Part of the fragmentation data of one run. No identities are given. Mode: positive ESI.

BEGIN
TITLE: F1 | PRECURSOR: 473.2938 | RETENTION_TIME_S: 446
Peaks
  147.1199:21
  249.0690:157
  250.0739:19
  305.1323:420
  306.1364:87
  361.1938:999
  362.1963:222
  363.1934:33
  417.2558:200
  418.2574:97
  419.2650:17
END

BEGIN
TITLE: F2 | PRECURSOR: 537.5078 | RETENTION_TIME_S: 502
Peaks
  281.2940:186
  282.2796:999
  283.2831:171
  284.2747:12
  299.3072:147
  300.3102:34
  307.1072:10
  310.3163:20
  313.2787:11
  335.1585:12
  363.1616:23
  364.1737:18
  408.7794:12
  445.0403:11
END

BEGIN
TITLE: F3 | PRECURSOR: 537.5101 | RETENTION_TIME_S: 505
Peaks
  281.2929:199
  282.2798:999
  283.2785:284
  284.2939:48
  299.3023:166
  300.0664:44
  307.0993:41
  313.2786:37
  326.8146:25
  327.3327:24
  335.2117:30
  363.1618:46
  408.7784:28
  484.0383:38
  497.2744:40
END

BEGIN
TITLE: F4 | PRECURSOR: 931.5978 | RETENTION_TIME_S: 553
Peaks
  387.2469:697
  505.3550:490
  577.5087:810
  621.4026:848
  651.4461:490
  738.4744:810
  795.5551:528
  817.6022:697
  854.5837:678
  875.3491:754
  879.2576:848
  880.6248:999
  929.6037:904
END

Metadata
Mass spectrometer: micrOTOF-Q II
Study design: Hearts of C3H/HeJ mice infected with Trypanosoma cruzi were extracted into aqueous and organic fractions and profiled by LC-MS to study determinants of Chagas disease progression. Samples cover different infection durations and extract types, plus QC, blanks and check mixes.
Run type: blank
Study: Determinants of Chagas disease progression
Tags: Chagas disease, Trypanosoma cruzi, heart, cardiac, GNPS, mouse
MassIVE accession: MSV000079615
